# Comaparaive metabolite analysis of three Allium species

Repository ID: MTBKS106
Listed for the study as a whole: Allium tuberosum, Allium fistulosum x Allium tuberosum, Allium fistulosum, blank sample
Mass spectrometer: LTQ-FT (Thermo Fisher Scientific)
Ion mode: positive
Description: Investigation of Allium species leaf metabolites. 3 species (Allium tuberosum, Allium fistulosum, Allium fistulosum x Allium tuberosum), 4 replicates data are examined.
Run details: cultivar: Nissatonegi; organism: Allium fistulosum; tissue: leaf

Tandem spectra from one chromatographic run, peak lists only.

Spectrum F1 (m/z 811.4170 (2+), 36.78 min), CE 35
308.183:3 456.238:2 538.389:2 665.799:8 666.409:6 667.054:3 679.802:31 680.513:28 681.438:3 722.398:6 723.187:9 727.583:5 728.614:3 736.575:100 737.503:20 788.042:21 789.084:5 792.799:4 793.674:8 801.691:4 994.400:4 1065.479:9 1066.502:5 1164.525:16 1165.506:11 1166.551:3 1221.602:6 1222.657:5

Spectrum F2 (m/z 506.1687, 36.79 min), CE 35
253.132:69 254.132:100 290.057:8 303.060:9 304.172:9 307.067:14 308.022:8 322.682:8 337.904:9 351.977:9 353.025:9 406.706:12 407.321:12 416.156:16 426.259:11 431.923:19 443.035:17 445.332:16 460.417:17 461.282:14 463.120:11 474.023:64 478.147:9 487.412:39 488.215:43 489.455:13 490.154:74 490.845:19

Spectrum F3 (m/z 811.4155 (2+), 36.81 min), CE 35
308.205:2 456.291:2 538.311:2 555.260:2 666.112:10 666.987:2 680.085:55 680.920:8 722.656:13 723.617:3 728.059:4 736.583:100 737.448:17 788.152:20 789.056:5 792.991:4 793.680:6 794.507:3 801.711:7 994.495:4 995.480:3 1065.436:9 1066.528:4 1164.532:19 1165.561:10 1166.550:3 1221.609:8 1222.603:5

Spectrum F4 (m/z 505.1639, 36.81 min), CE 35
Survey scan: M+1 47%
253.053:34 283.011:6 303.299:25 311.086:7 319.335:5 352.137:4 373.120:17 378.340:6 383.977:5 405.939:7 407.036:12 413.135:6 414.830:5 415.917:5 425.123:9 426.135:7 431.050:10 441.077:8 442.077:11 459.263:9 459.960:5 461.308:14 473.102:100 487.015:55 489.040:85 489.826:11 490.917:20 497.288:7

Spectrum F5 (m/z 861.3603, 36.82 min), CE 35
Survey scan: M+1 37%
351.307:16 364.137:32 406.167:23 594.024:19 594.718:47 607.636:14 608.395:22 620.804:30 638.273:30 640.354:41 657.950:21 677.505:23 696.083:14 740.928:29 750.894:38 779.996:22 788.443:15 796.791:16 808.587:17 824.408:39 825.277:40 826.386:27 829.138:73 829.805:100 837.906:37 842.701:81 843.745:21 844.499:59

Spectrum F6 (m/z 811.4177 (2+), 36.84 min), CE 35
308.164:2 626.336:2 666.032:12 666.921:3 680.059:47 681.026:13 722.401:7 723.085:8 727.666:4 728.508:3 736.616:100 737.556:17 780.264:2 787.798:10 788.568:13 793.250:6 794.043:4 801.781:4 994.428:4 995.433:2 1065.546:7 1066.504:4 1164.544:16 1165.614:7 1166.606:3 1221.517:7 1222.567:3 1358.623:2

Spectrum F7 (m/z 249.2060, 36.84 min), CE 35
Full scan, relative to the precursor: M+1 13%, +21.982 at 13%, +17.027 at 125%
101.132:3 117.047:10 132.997:1 172.979:100 175.004:5 205.072:4 221.095:1 231.061:2

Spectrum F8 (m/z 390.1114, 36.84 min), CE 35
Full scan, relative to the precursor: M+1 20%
264.914:16 276.251:9 278.251:14 287.060:10 290.204:6 297.793:18 299.744:11 303.084:38 308.116:100 315.980:10 317.114:6 321.951:34 325.924:11 333.211:8 334.846:15 342.990:9 344.121:12 345.326:10 349.044:6 354.195:16 356.829:7 362.132:7 363.810:13 371.707:52 372.429:72 373.859:10 375.015:24 375.979:17

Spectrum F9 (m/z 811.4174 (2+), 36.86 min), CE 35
308.193:2 439.288:3 666.087:13 666.997:2 680.057:46 681.000:8 722.605:11 723.548:4 727.693:6 728.421:2 736.603:100 737.470:19 787.823:8 788.434:11 789.175:3 793.209:8 794.101:4 801.763:7 994.510:4 995.480:2 1065.488:7 1066.486:5 1164.523:18 1165.515:9 1166.514:4 1221.445:7 1222.604:5 1223.532:2

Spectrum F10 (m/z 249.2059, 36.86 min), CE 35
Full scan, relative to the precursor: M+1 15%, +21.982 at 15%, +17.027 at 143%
97.101:1 101.125:5 114.972:31 117.083:10 173.009:100 175.069:4 205.118:3 231.138:5

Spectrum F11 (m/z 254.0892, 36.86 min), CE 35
85.930:2 103.938:1 129.048:8 129.887:11 147.176:3 151.058:100 152.155:82 153.007:12 153.983:1 166.102:2 171.100:8 172.125:1 179.066:6 180.155:4 182.178:3 183.232:15 186.155:6 186.847:1 197.216:3 198.072:16 199.216:6 211.165:3 226.031:13 237.886:4 239.130:30 240.067:5

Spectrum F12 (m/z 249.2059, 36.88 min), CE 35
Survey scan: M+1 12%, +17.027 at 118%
101.100:4 114.971:34 117.053:8 133.031:2 173.038:100 175.100:5 205.114:2 230.947:5

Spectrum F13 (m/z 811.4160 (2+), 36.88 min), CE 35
308.212:3 439.265:2 538.311:2 666.065:12 666.922:2 680.117:51 681.165:8 722.684:13 723.598:3 727.352:2 728.079:3 736.601:100 737.480:20 788.142:19 789.113:3 793.169:9 794.079:4 801.807:5 994.405:3 995.515:2 1065.515:7 1066.489:5 1067.524:2 1164.579:18 1165.558:11 1166.583:3 1221.570:6 1222.500:5

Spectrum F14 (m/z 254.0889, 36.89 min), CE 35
104.032:1 105.927:2 107.139:2 115.922:2 130.152:6 131.053:1 132.009:2 148.163:1 151.011:100 152.072:48 158.177:1 160.136:3 167.103:2 179.194:1 184.050:4 186.131:3 199.106:1 208.061:2 213.129:2 218.086:2 219.152:1 235.985:1 238.257:4 239.123:20

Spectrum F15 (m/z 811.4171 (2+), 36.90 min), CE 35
308.183:2 439.061:2 456.276:2 538.502:2 666.138:9 666.924:2 671.144:2 679.798:26 680.511:27 681.432:2 722.640:11 728.094:4 736.592:100 737.546:14 787.879:11 788.660:10 793.255:8 794.150:4 801.757:7 994.456:4 995.539:2 1065.405:7 1066.529:4 1164.504:17 1165.542:9 1166.517:3 1221.525:6 1222.546:4

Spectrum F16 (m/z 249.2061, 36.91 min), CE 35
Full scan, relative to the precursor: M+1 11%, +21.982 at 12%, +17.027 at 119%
101.043:6 115.131:25 117.010:10 132.964:2 172.988:100 175.035:6 205.010:4 230.967:5

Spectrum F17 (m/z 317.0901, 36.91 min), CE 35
113.069:15 131.157:50 152.116:11 163.126:9 175.158:6 194.887:8 212.236:8 223.108:7 227.008:13 242.110:9 245.241:6 253.153:7 255.253:10 257.097:5 259.147:5 260.968:49 262.080:15 271.263:59 273.185:7 273.934:18 275.222:13 279.006:9 279.954:14 288.763:29 291.852:5 298.211:100 299.192:29 307.145:9

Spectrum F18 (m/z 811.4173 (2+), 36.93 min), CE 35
308.251:3 421.239:2 456.228:2 665.793:8 666.497:8 671.111:2 680.104:47 681.135:8 722.345:9 723.155:9 727.708:4 728.475:2 736.624:100 737.587:15 788.133:20 789.144:7 793.433:9 801.709:6 994.433:4 995.502:2 1065.535:7 1066.663:4 1164.559:15 1165.615:10 1166.630:3 1221.525:7 1222.506:5 1223.707:2

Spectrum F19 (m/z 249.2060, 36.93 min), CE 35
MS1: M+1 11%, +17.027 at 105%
114.971:35 117.037:10 173.085:100 174.951:5 205.101:3 220.942:1 222.938:1 231.232:4

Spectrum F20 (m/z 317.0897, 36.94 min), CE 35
112.947:8 123.136:4 130.986:43 147.081:5 150.822:4 163.032:8 177.034:3 195.007:5 198.148:3 200.201:4 215.979:4 226.968:23 241.958:5 242.987:4 250.201:3 253.064:6 261.099:30 262.173:6 271.219:39 273.059:13 289.146:8 290.173:6 292.125:5 295.993:5 298.263:100 299.097:11 307.342:3 308.918:7

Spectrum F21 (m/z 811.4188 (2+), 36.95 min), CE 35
308.164:2 456.260:2 538.358:2 555.389:2 666.083:12 666.916:2 680.077:51 681.001:8 722.380:6 723.107:8 727.713:3 728.592:3 736.625:100 737.539:16 788.162:18 789.042:6 793.204:6 794.157:5 801.371:3 802.076:4 994.482:3 1065.529:8 1066.574:3 1164.564:16 1165.587:11 1166.624:3 1221.541:5 1222.662:7

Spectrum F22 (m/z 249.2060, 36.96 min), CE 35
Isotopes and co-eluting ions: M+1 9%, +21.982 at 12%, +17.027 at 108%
101.065:5 115.140:28 117.106:10 173.037:100 175.041:5 205.082:3 207.992:1 231.010:6

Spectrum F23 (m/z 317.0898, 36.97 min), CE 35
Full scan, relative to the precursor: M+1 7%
113.114:7 131.155:45 134.017:7 136.958:4 150.973:4 163.126:6 176.140:4 203.242:10 212.191:4 226.963:27 247.093:5 251.274:5 253.303:4 260.977:36 261.976:7 270.777:14 272.971:16 274.238:12 276.041:7 279.138:7 280.113:9 281.335:5 288.822:9 289.771:6 294.936:8 298.228:100 299.101:23 302.934:5

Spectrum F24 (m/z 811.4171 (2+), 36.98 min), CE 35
308.246:2 439.158:2 456.232:2 538.137:2 555.271:2 665.808:6 666.502:9 680.090:48 681.013:11 722.367:6 723.140:7 727.779:5 736.613:100 737.526:23 788.235:15 788.911:5 793.140:7 794.018:6 802.063:6 994.415:5 995.494:2 1065.454:8 1066.460:4 1164.570:18 1165.594:9 1166.556:4 1221.553:6 1222.613:4

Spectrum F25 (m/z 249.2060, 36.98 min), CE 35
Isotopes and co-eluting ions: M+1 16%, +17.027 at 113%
101.046:7 115.072:35 117.123:9 133.049:1 135.120:1 172.992:100 175.020:6 191.069:1 205.115:5 208.138:1 220.944:1 231.028:6

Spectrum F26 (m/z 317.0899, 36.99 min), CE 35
102.057:4 113.140:9 131.114:40 150.975:7 162.913:6 194.835:6 227.102:20 245.261:5 250.273:6 253.085:11 257.094:6 261.117:30 262.188:10 263.216:4 271.282:51 273.034:6 274.150:8 275.809:6 278.900:6 280.198:20 281.232:12 285.771:7 288.254:13 289.018:5 298.244:100 299.157:27 300.914:11 304.986:5

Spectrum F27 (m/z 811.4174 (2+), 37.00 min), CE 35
308.273:3 456.250:2 538.402:2 555.348:2 665.831:8 666.567:8 680.089:49 681.028:6 722.622:11 723.669:3 727.754:5 736.572:100 737.497:20 788.136:21 789.163:3 792.823:2 793.582:7 794.553:2 801.649:6 994.462:4 995.507:2 1065.533:6 1066.620:5 1164.585:18 1165.567:8 1166.592:3 1221.573:6 1222.607:4

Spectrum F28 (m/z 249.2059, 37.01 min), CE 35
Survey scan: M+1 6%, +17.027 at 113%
101.044:6 114.999:37 117.103:10 132.976:1 172.989:100 174.961:5 205.061:6 208.149:1 221.062:2 223.026:1 231.103:6

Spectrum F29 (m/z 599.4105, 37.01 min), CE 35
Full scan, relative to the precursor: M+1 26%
181.200:5 203.225:11 207.159:6 209.175:8 211.191:6 221.149:100 247.237:12 261.181:5 281.178:5 287.195:7 289.262:3 299.266:19 301.175:4 327.304:5 359.237:4 365.286:10 373.323:7 391.307:42 401.326:4 419.341:13 427.455:22 441.316:8 453.319:5 507.295:36 525.429:3 543.313:5 563.406:6 581.439:37

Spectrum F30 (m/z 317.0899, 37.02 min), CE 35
113.011:15 129.173:5 131.105:51 151.048:4 191.187:5 203.133:3 223.141:3 226.936:14 234.145:3 253.307:3 254.022:4 255.323:6 260.961:13 262.054:7 264.827:3 271.133:48 272.875:15 273.902:7 275.988:6 280.318:23 284.331:4 288.714:4 298.207:100 299.289:21 300.034:3 307.240:4 309.193:3 309.837:5

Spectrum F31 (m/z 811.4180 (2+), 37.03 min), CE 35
308.245:4 456.208:5 555.294:3 666.052:22 666.948:7 679.847:47 680.634:51 722.679:23 723.529:3 728.110:8 736.306:88 736.991:100 737.909:6 788.097:31 788.914:6 792.829:4 793.584:10 801.691:11 994.441:7 995.452:3 1065.451:12 1066.530:6 1164.527:27 1165.495:18 1166.561:5 1221.650:9 1222.637:9 1359.583:3

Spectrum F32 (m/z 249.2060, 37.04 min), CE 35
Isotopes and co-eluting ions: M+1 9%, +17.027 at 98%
101.050:6 115.035:30 117.082:9 133.100:2 135.043:1 173.099:100 175.102:5 191.095:1 204.997:6 205.984:2 221.027:2 222.984:1 231.006:7

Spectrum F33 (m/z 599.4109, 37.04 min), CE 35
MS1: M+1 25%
181.200:5 183.083:4 203.213:13 207.256:6 211.254:6 221.212:100 247.111:11 263.145:3 275.305:5 281.302:5 287.246:5 299.084:14 301.271:5 355.292:4 363.293:4 365.361:9 373.292:6 387.112:4 391.356:34 401.203:6 419.433:12 427.320:21 441.423:6 453.333:4 507.231:32 543.517:4 563.295:4 581.425:39

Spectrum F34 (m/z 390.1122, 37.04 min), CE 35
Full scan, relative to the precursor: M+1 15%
138.888:6 165.090:15 203.860:14 236.194:6 236.955:9 255.065:6 287.100:9 297.839:7 308.016:100 318.194:7 321.787:38 329.175:16 332.900:12 343.178:30 344.275:20 346.017:22 346.860:9 349.097:16 351.042:15 354.012:18 362.208:8 363.025:7 369.135:12 371.257:43 372.289:60 374.949:24 376.021:27 380.830:9

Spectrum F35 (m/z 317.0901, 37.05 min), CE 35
113.054:13 115.148:4 131.045:47 137.113:3 155.038:3 163.128:5 168.881:4 194.978:3 225.275:3 227.128:22 239.157:3 242.260:7 243.135:5 247.229:4 259.248:4 261.052:19 262.004:6 263.094:5 265.082:3 271.124:25 273.226:4 274.153:6 275.865:6 280.315:23 281.163:4 298.217:100 299.125:16 307.205:8

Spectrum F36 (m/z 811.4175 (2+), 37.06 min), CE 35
308.275:2 456.296:2 626.430:2 665.857:8 666.584:7 680.082:49 681.093:9 722.436:7 723.134:5 727.747:4 728.677:3 736.582:100 737.498:19 780.425:2 788.132:15 789.142:4 793.278:6 794.366:2 801.843:6 994.467:4 995.447:2 1065.560:7 1066.530:4 1164.543:16 1165.552:10 1166.666:2 1221.527:6 1222.596:4

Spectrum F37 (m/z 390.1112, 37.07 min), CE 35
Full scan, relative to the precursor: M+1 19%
137.967:7 235.186:5 250.291:10 262.045:5 268.152:8 287.264:5 308.049:100 315.931:8 322.017:18 328.661:12 333.930:12 342.106:6 343.273:9 346.193:25 348.368:9 349.233:9 352.016:9 354.209:6 357.117:8 358.350:11 361.292:5 362.421:7 371.412:19 372.354:43 373.711:16 375.096:22 375.960:10 383.792:9

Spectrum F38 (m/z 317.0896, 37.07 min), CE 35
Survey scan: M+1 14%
113.122:2 131.103:24 132.903:3 167.022:3 187.181:2 191.218:6 194.838:5 212.161:3 213.214:3 227.040:18 242.986:3 248.905:2 260.896:22 261.960:12 263.010:3 271.183:21 272.842:8 275.948:4 277.923:3 280.231:14 281.203:3 288.176:3 294.012:4 294.718:5 298.190:100 299.199:13 301.127:2 309.344:3

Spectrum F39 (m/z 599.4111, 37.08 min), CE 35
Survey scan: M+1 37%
203.172:18 207.196:5 209.160:9 211.248:8 221.155:100 235.190:5 247.193:18 261.324:6 275.242:5 281.256:5 287.361:9 299.296:16 327.194:5 365.338:12 373.295:6 387.294:6 389.163:6 391.303:41 419.236:13 427.337:34 441.461:6 453.282:5 506.663:6 507.358:33 508.975:5 543.466:5 563.449:10 581.393:45

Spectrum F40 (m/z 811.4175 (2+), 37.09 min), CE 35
308.269:3 456.185:2 538.350:2 666.082:10 680.143:45 681.026:6 722.610:12 723.508:2 727.606:4 728.389:3 736.620:100 737.533:14 787.818:10 788.595:13 793.257:5 794.038:5 801.420:3 802.105:3 994.442:3 995.569:2 1065.528:7 1066.477:4 1067.582:2 1164.578:14 1165.613:10 1166.622:3 1221.544:6 1222.545:4

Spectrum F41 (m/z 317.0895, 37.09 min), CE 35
104.936:4 113.093:11 125.143:5 129.081:4 131.130:31 175.040:3 188.043:6 193.081:4 217.015:6 227.145:16 234.154:4 253.190:10 261.020:13 261.850:5 263.036:16 271.134:16 272.961:9 274.268:8 275.821:4 279.777:16 281.267:7 291.974:5 295.920:4 298.201:100 298.866:4 300.238:4 302.785:3 307.800:6

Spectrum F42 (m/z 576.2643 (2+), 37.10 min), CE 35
195.208:22 212.197:22 286.201:28 303.516:20 316.249:19 333.363:19 353.710:18 365.174:31 413.232:19 426.780:25 441.860:71 480.394:47 484.092:28 485.081:25 489.424:33 495.531:37 497.345:27 520.150:19 530.039:32 545.028:28 547.790:29 557.618:100 558.531:53 560.009:51 560.956:48 561.970:35 564.389:31 636.481:19

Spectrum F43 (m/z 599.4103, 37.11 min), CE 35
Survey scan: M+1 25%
181.176:7 195.144:5 203.184:14 209.118:6 211.205:6 221.117:100 225.281:5 237.169:5 247.233:11 273.256:6 287.270:7 299.238:15 301.250:4 327.096:8 335.265:4 347.339:6 365.268:8 371.315:4 373.333:7 389.316:4 391.266:38 419.327:23 427.348:23 441.231:6 507.374:30 525.347:6 563.393:10 581.401:44

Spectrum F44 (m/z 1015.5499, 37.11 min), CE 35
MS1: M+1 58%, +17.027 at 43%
455.371:8 639.986:35 664.160:11 734.893:49 761.659:18 762.854:37 767.993:44 805.479:40 813.688:12 861.312:55 868.023:17 879.953:29 896.782:27 900.362:21 943.533:64 960.725:38 963.395:37 968.870:100 979.392:26 993.498:61 997.687:43

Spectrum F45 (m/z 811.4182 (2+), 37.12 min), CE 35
308.133:4 538.438:4 666.108:20 667.037:3 679.800:40 680.517:49 681.441:3 722.654:20 723.473:3 727.578:5 728.468:4 736.334:83 737.022:100 737.978:6 788.093:30 789.017:9 793.192:10 793.987:5 801.692:9 994.483:6 995.557:3 1065.499:11 1066.537:6 1164.546:25 1165.547:16 1166.603:4 1221.462:13 1222.593:7

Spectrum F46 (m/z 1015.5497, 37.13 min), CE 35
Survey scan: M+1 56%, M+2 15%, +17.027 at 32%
298.114:13 321.002:30 397.266:73 629.012:94 680.970:43 717.785:23 729.458:28 733.630:21 777.352:19 791.573:49 792.969:11 838.575:50 839.908:82 852.050:60 915.109:73 918.733:66 928.432:62 958.800:19 972.819:38 978.698:100 990.112:49 996.871:28

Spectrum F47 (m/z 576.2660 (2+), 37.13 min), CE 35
251.265:27 279.376:21 286.249:17 365.186:20 395.472:18 441.894:79 477.055:22 482.915:21 485.155:38 489.794:40 503.945:20 515.647:53 524.697:18 526.368:26 530.101:33 531.394:24 533.082:18 534.679:27 548.136:43 549.615:21 557.393:65 558.251:71 560.088:34 560.936:100 563.714:33 564.536:37 715.672:21 734.119:26

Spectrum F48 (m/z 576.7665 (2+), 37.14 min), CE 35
253.240:34 271.221:39 286.202:12 325.217:9 365.301:23 396.204:10 428.873:11 433.177:33 442.080:34 442.939:25 480.468:15 486.904:10 489.827:17 516.196:22 530.394:9 545.206:17 546.464:9 548.414:100 556.300:12 558.370:44 559.342:23 560.132:19 561.028:21 564.617:43 565.582:12 568.288:76 829.390:20 886.538:10

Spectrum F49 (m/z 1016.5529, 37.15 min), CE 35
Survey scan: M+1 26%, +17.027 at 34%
453.864:48 501.083:24 691.609:21 723.457:46 812.395:79 816.358:32 868.215:31 960.019:47 991.445:100 992.486:72 1014.934:47

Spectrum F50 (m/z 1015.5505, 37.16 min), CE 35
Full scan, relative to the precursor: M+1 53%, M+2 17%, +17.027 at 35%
345.727:35 422.086:52 599.777:20 687.031:25 746.641:42 839.348:100 853.355:19 860.309:29 901.557:12 971.084:62 997.666:64

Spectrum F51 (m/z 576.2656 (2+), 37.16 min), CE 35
181.023:14 211.166:16 269.239:18 286.203:23 303.159:22 365.251:20 395.445:35 441.992:74 477.153:12 480.458:24 483.396:13 484.279:13 515.971:19 524.703:17 529.994:22 534.100:13 549.243:13 551.804:12 557.559:100 558.309:41 559.955:35 561.021:17 561.942:14 564.041:27 565.093:50 567.283:19 618.336:14 723.752:15
